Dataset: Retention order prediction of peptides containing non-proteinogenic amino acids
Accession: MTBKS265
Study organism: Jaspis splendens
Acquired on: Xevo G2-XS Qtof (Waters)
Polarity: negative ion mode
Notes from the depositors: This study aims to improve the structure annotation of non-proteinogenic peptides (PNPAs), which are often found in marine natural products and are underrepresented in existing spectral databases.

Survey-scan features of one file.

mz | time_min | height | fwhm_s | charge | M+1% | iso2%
299.045 | 4.81 | 1.1e3 | 5 | - | - | -
162.033 | 4.81 | 4.4e4 | 4 | 1 | 10 | -
353.104 | 4.81 | 6.4e3 | 3 | 1 | 27 | -
325.106 | 4.81 | 8.6e2 | 2 | - | - | -
276.980 | 4.81 | 7.2e2 | 2 | - | - | -
622.072 | 4.82 | 4.4e3 | 3 | 1 | 28 | -
766.166 | 4.82 | 1.3e3 | 2 | 1 | 31 | -
572.082 | 4.82 | 1.1e3 | 1 | - | - | -
633.104 | 4.82 | 3.4e3 | 3 | 1 | 19 | -
455.044 | 4.82 | 1.5e3 | 4 | - | - | -
325.115 | 4.82 | 7.7e2 | 1 | - | - | -
322.987 | 4.83 | 8.3e2 | 1 | 1 | 21 | -
325.110 | 4.83 | 7.7e2 | 2 | - | - | -
623.085 | 4.83 | 8.7e2 | 1 | - | - | -
116.929 | 4.84 | 7.7e2 | 1 | - | - | -
375.110 | 4.85 | 7.2e2 | 1 | - | - | -
432.097 | 4.85 | 9.6e2 | 2 | - | - | -
432.103 | 4.86 | 1.3e3 | 1 | - | - | -
431.100 | 4.86 | 6.0e3 | 4 | - | - | -
432.107 | 4.87 | 1.3e3 | 2 | - | - | -
151.040 | 4.88 | 7.5e3 | 3 | 1 | 7 | -
162.034 | 4.91 | 7.2e2 | 3 | - | - | -
177.056 | 4.91 | 1.5e3 | 3 | - | - | -
431.099 | 4.96 | 1.6e3 | 3 | - | - | -
431.107 | 5.01 | 1.0e3 | 2 | 1 | 16 | 9
193.050 | 5.03 | 2.5e3 | 3 | 1 | 13 | 1
431.097 | 5.10 | 1.1e3 | 1 | 1 | 27 | -
431.100 | 5.14 | 1.4e3 | 2 | - | - | -
299.047 | 5.15 | 7.0e2 | 1 | - | - | -
103.056 | 5.18 | 7.9e2 | 1 | - | - | -
431.106 | 5.19 | 1.4e3 | 1 | - | - | -
306.992 | 5.20 | 2.0e3 | 5 | - | - | -
103.054 | 5.20 | 1.6e3 | 2 | - | - | -
431.098 | 5.20 | 1.5e3 | 8 | - | - | -
722.130 | 5.20 | 1.1e3 | 4 | - | - | -
116.928 | 5.23 | 8.3e2 | 5 | - | - | -
560.061 | 5.23 | 1.2e3 | 0 | - | - | -
207.067 | 5.23 | 7.2e4 | 4 | 1 | 12 | -
498.063 | 5.23 | 2.9e3 | 4 | - | - | -
299.046 | 5.23 | 2.2e3 | 4 | - | - | -
163.077 | 5.23 | 7.5e2 | 3 | - | - | -
542.005 | 5.23 | 7.2e2 | 3 | - | - | -
103.055 | 5.24 | 2.1e3 | 4 | 1 | 9 | -
133.065 | 5.24 | 1.3e3 | 3 | - | - | -
540.008 | 5.24 | 9.6e2 | 3 | - | - | -
499.065 | 5.24 | 9.5e2 | 4 | - | - | -
306.997 | 5.24 | 1.7e3 | 1 | - | - | -
209.073 | 5.24 | 1.0e3 | 1 | - | - | -
560.064 | 5.24 | 8.7e2 | 1 | - | - | -
103.061 | 5.25 | 7.9e2 | 1 | - | - | -
431.106 | 5.27 | 6.9e2 | 1 | 1 | 30 | -
431.095 | 5.28 | 7.9e2 | 3 | 1 | 29 | 24
431.099 | 5.30 | 1.0e3 | 1 | - | - | -
207.063 | 5.32 | 7.2e2 | 1 | - | - | -
431.099 | 5.33 | 1.1e3 | 2 | - | - | -
299.048 | 5.34 | 7.9e2 | 3 | - | - | -
638.014 | 5.34 | 1.2e3 | 1 | 1 | 35 | -
859.112 | 5.35 | 7.7e2 | 1 | - | - | -
866.132 | 5.35 | 9.5e2 | 1 | - | - | -
119.048 | 5.35 | 7.2e2 | 0 | - | - | -
1047.263 | 5.35 | 8.8e2 | 2 | - | - | -
859.098 | 5.35 | 8.2e2 | 3 | - | - | -
611.069 | 5.35 | 7.7e2 | 1 | - | - | -
1047.242 | 5.36 | 1.1e3 | 2 | - | - | -
512.151 | 5.36 | 1.0e3 | 1 | - | - | -
119.050 | 5.36 | 9.8e2 | 2 | - | - | -
594.047 | 5.36 | 9.0e2 | 0 | - | - | -
1076.201 | 5.36 | 1.4e4 | 3 | - | - | -
135.009 | 5.36 | 7.4e3 | 4 | 1 | 8 | -
856.104 | 5.36 | 6.2e3 | 3 | 1 | 53 | -
1078.207 | 5.36 | 3.5e3 | 1 | 1 | 30 | -
636.007 | 5.36 | 1.9e3 | 5 | - | - | -
299.044 | 5.36 | 9.3e2 | 3 | - | - | -
355.995 | 5.36 | 7.6e2 | 2 | - | - | -
638.004 | 5.36 | 1.2e3 | 1 | - | - | -
431.103 | 5.36 | 9.0e2 | 1 | 1 | 35 | -
511.142 | 5.36 | 6.1e3 | 2 | - | - | -
512.142 | 5.37 | 1.9e3 | 2 | 1 | 16 | -
859.120 | 5.37 | 7.5e2 | 3 | - | - | -
255.067 | 5.37 | 2.6e5 | 4 | 1 | 16 | 2
354.992 | 5.37 | 4.0e3 | 4 | - | - | -
858.103 | 5.37 | 3.0e3 | 1 | - | - | -
692.089 | 5.37 | 8.3e2 | 3 | - | - | -
355.991 | 5.37 | 7.9e2 | 2 | - | - | -
1077.203 | 5.38 | 9.3e3 | 3 | - | - | -
594.065 | 5.38 | 1.7e3 | 3 | 1 | 53 | 18
859.088 | 5.38 | 7.2e2 | 1 | - | - | -
1078.196 | 5.38 | 2.2e3 | 1 | - | - | -
638.007 | 5.38 | 1.4e3 | 3 | - | - | -
119.054 | 5.39 | 7.4e2 | 0 | - | - | -
866.121 | 5.39 | 7.8e2 | 2 | - | - | -
116.928 | 5.39 | 7.8e2 | 4 | - | - | -
1078.222 | 5.39 | 1.4e3 | 1 | - | - | -
511.139 | 5.40 | 1.4e3 | 1 | - | - | -
856.086 | 5.41 | 1.2e3 | 1 | - | - | -
431.096 | 5.43 | 8.6e2 | 4 | - | - | -
431.102 | 5.43 | 8.6e2 | 1 | - | - | -
269.046 | 5.47 | 1.2e3 | 4 | - | - | -
255.059 | 5.50 | 1.2e3 | 1 | - | - | -
431.101 | 5.57 | 9.2e2 | 3 | - | - | -
